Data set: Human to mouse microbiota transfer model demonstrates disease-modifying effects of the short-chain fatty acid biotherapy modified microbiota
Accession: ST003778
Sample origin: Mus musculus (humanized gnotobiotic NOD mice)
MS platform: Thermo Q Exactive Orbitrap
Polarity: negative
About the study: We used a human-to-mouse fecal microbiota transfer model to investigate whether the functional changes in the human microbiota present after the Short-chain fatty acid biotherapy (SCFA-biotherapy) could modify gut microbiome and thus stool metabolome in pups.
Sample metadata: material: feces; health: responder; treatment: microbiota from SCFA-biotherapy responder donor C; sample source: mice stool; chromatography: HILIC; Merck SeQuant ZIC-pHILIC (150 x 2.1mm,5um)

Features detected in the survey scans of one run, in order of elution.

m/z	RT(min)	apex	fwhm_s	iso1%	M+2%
289.1282	7.21	9.7e5	26	-	-
126.0389	7.21	4.0e5	57	-	-
166.0512	7.23	6.3e5	14	-	-
155.1077	7.23	6.0e5	17	-	-
482.2525	7.23	4.0e5	27	-	-
228.0510	7.24	3.5e5	22	-	-
198.0408	7.27	3.5e5	30	-	-
311.2227	7.29	4.7e5	20	-	-
289.6298	7.29	3.7e5	17	-	-
94.9805	7.30	1.6e6	13	-	-
135.9709	7.32	1.3e6	62	-	-
403.2700	7.38	2.8e5	28	-	-
460.2443	7.39	2.8e5	27	-	-
531.2995	7.43	5.2e5	21	-	-
287.6116	7.44	4.2e5	20	-	-
199.1703	7.46	4.0e5	46	-	-
94.9805	7.47	1.7e6	16	-	-
487.3059	7.47	1.1e6	15	-	-
535.3632	7.47	4.7e5	25	-	-
305.1180	7.47	4.0e5	4	-	-
221.1546	7.47	3.7e5	48	-	-
154.9808	7.47	3.6e5	26	-	-
228.2050	7.47	3.4e5	29	-	-
514.3238	7.49	2.4e6	17	-	-
425.2496	7.49	8.7e5	12	-	-
145.0511	7.49	8.2e5	7	-	-
143.1076	7.49	6.9e5	39	-	-
536.2648	7.49	6.6e5	13	-	-
292.9976	7.49	3.2e5	5	-	-
161.0457	7.49	3.2e5	8	-	-
317.1349	7.49	2.9e5	5	-	-
109.0406	7.50	8.5e5	5	-	-
267.0298	7.50	4.7e5	17	-	-
387.1076	7.50	4.3e5	7	-	-
157.1233	7.50	4.2e5	31	-	-
157.0512	7.50	4.0e5	4	-	-
123.0563	7.50	3.5e5	9	-	-
247.0825	7.50	3.3e5	5	-	-
175.0614	7.50	2.9e5	23	-	-
243.0513	7.50	2.9e5	10	-	-
498.2897	7.52	6.6e5	14	-	-
323.6260	7.52	4.3e5	12	-	-
500.2689	7.52	3.8e5	4	-	-
177.0921	7.52	2.9e5	11	-	-
293.1758	7.53	2.6e6	46	23	-
116.9344	7.53	1.7e6	10	-	-
227.2015	7.53	1.7e6	69	-	-
911.5007	7.53	9.1e5	9	-	-
941.5098	7.55	2.6e6	10	46	-
296.1631	7.55	1.6e6	15	38	-
330.2034	7.55	1.1e6	5	-	-
517.2834	7.55	1.1e6	7	-	-
249.6512	7.55	1.1e6	5	-	-
499.3054	7.55	9.5e5	8	-	-
234.1096	7.55	8.3e5	5	-	-
675.3055	7.55	6.4e5	4	-	-
257.1385	7.56	2.9e6	4	-	-
295.1555	7.56	2.1e6	6	25	-
317.6406	7.56	1.6e6	5	-	-
591.3174	7.56	1.1e6	6	-	-
272.0925	7.56	1.0e6	5	-	-
411.2386	7.56	9.8e5	5	-	-
137.0243	7.56	9.0e5	6	-	-
142.0997	7.56	8.8e5	5	-	-
389.2093	7.56	8.4e5	5	-	-
209.0124	7.56	8.3e5	3	-	-
170.9757	7.56	7.1e5	7	-	-
235.1177	7.58	2.8e6	5	-	-
273.1710	7.58	1.8e6	4	-	-
163.1050	7.58	1.4e6	5	-	-
204.0913	7.58	1.3e6	5	-	-
387.1553	7.58	1.1e6	4	-	-
465.3214	7.58	1.0e6	5	-	-
377.1975	7.58	9.5e5	4	-	-
253.1081	7.58	6.7e5	4	-	-
162.0230	7.58	6.6e5	5	-	-
315.0519	7.58	5.5e5	7	-	-
295.1301	7.59	2.9e6	10	-	-
255.0181	7.59	2.4e6	10	-	-
503.3357	7.59	1.9e6	12	-	-
123.9019	7.59	1.8e6	5	-	-
611.2550	7.59	1.8e6	5	-	-
556.3250	7.59	1.3e6	4	-	-
301.1438	7.59	1.1e6	9	-	-
677.4957	7.61	2.7e6	12	-	-
389.0524	7.61	1.7e6	7	-	-
195.0318	7.61	1.2e6	5	-	-
421.1609	7.62	2.5e6	9	-	-
151.0582	7.62	2.4e6	8	-	-
382.2313	7.62	2.1e6	9	-	-
164.0478	7.62	1.2e6	5	-	-
233.0931	7.64	2.9e6	5	-	-
143.0349	7.64	2.9e6	10	-	-
343.1029	7.64	2.9e6	7	-	-
244.0826	7.64	2.8e6	9	-	-
227.1393	7.64	2.7e6	10	-	-
277.1221	7.64	2.7e6	13	-	-
339.1561	7.64	2.7e6	7	-	-
222.0888	7.64	2.4e6	18	-	-
248.0582	7.64	2.4e6	13	-	-
476.2782	7.64	2.3e6	8	-	-
353.0874	7.64	2.1e6	10	-	-
233.0451	7.64	1.8e6	7	-	-
342.1157	7.64	1.7e6	7	-	-
349.2015	7.64	1.7e6	9	-	-
263.6286	7.64	1.7e6	5	-	-
281.0665	7.64	1.7e6	9	-	-
171.0662	7.64	1.5e6	13	-	-
348.1089	7.64	1.4e6	10	-	-
423.1749	7.64	1.3e6	4	-	-
153.0557	7.65	2.8e6	8	-	-
336.1090	7.65	2.7e6	6	-	-
278.1030	7.65	2.7e6	8	-	-
192.0666	7.65	2.5e6	7	-	-
266.1036	7.65	2.5e6	6	-	-
543.2442	7.65	2.5e6	8	97	-
316.0832	7.65	2.3e6	7	-	-
271.6257	7.65	2.2e6	6	-	-
528.2630	7.65	2.1e6	5	-	-
1059.4986	7.65	2.1e6	6	-	-
272.1616	7.65	2.1e6	6	-	-
410.2300	7.65	2.1e6	5	-	-
261.1350	7.65	2.1e6	9	-	-
282.0976	7.65	2.0e6	7	-	-
109.0293	7.65	1.9e6	10	-	-
322.0934	7.65	1.9e6	9	-	-
361.1610	7.65	1.9e6	5	-	-
351.1809	7.65	1.9e6	5	-	-
341.0871	7.65	1.9e6	14	-	-
139.0400	7.65	1.8e6	9	-	-
349.0929	7.65	1.8e6	5	-	-
265.0714	7.65	1.7e6	10	-	-
243.1600	7.65	1.7e6	5	-	-
390.1667	7.65	1.7e6	8	-	-
360.1095	7.65	1.7e6	11	-	-
309.0978	7.65	1.7e6	8	-	-
338.1239	7.65	1.6e6	11	-	-
380.1348	7.65	1.6e6	9	-	-
477.1979	7.65	1.6e6	10	-	-
357.1667	7.65	1.4e6	9	-	-
346.0941	7.65	1.3e6	6	-	-
293.0668	7.65	1.2e6	10	-	-
207.0863	7.65	1.2e6	10	-	-
224.6087	7.67	2.9e6	7	-	-
350.1238	7.67	2.8e6	7	-	-
427.2332	7.67	2.8e6	9	-	-
167.0350	7.67	2.8e6	8	-	-
263.0706	7.67	2.8e6	6	-	-
222.0771	7.67	2.8e6	10	-	-
200.0929	7.67	2.7e6	9	-	-
365.2330	7.67	2.6e6	10	-	-
182.0823	7.67	2.6e6	6	-	-
327.2178	7.67	2.6e6	5	-	-
324.1571	7.67	2.5e6	5	-	-
167.0714	7.67	2.5e6	5	-	-
367.2120	7.67	2.5e6	8	-	-
236.0926	7.67	2.4e6	7	-	-
195.0858	7.67	2.4e6	5	-	-
262.0722	7.67	2.4e6	9	-	-
260.1139	7.67	2.4e6	7	-	-
259.1188	7.67	2.3e6	6	-	-
235.1086	7.67	2.3e6	4	-	-
225.1124	7.67	2.3e6	6	-	-
159.1026	7.67	2.3e6	5	-	-
393.1944	7.67	2.3e6	10	-	-
223.1087	7.67	2.2e6	5	-	-
280.0825	7.67	2.2e6	9	-	-
170.0823	7.67	2.2e6	5	-	-
141.0193	7.67	2.1e6	9	-	-
313.0925	7.67	2.1e6	6	-	-
202.0179	7.67	2.1e6	10	-	-
157.0505	7.67	2.1e6	7	-	-
305.0881	7.67	2.0e6	12	-	-
377.0874	7.67	2.0e6	10	-	-
466.2928	7.67	1.9e6	6	-	-
298.1406	7.67	1.9e6	8	-	-
279.1229	7.67	1.9e6	7	-	-
197.0929	7.67	1.9e6	12	-	-
273.0985	7.67	1.9e6	8	-	-
315.0721	7.67	1.8e6	9	-	-
126.0559	7.67	1.8e6	7	-	-
401.2177	7.67	1.8e6	6	-	-
213.0875	7.67	1.8e6	9	-	-
306.0981	7.67	1.8e6	10	-	-
379.1024	7.67	1.8e6	10	-	-
186.1136	7.67	1.8e6	5	-	-
188.0928	7.67	1.8e6	41	-	-
364.1035	7.67	1.7e6	7	-	-
144.0665	7.67	1.7e6	8	-	-
394.1139	7.67	1.7e6	11	-	-
210.0875	7.67	1.7e6	7	-	-
301.0565	7.67	1.6e6	5	-	-
276.0875	7.67	1.6e6	6	-	-
493.1612	7.67	1.6e6	9	-	-
237.0772	7.67	1.6e6	11	-	-
371.0970	7.67	1.6e6	10	-	-
235.0611	7.67	1.6e6	9	-	-
376.1038	7.67	1.6e6	9	-	-
231.0876	7.67	1.2e6	11	-	-
209.0819	7.68	3.0e6	7	-	-
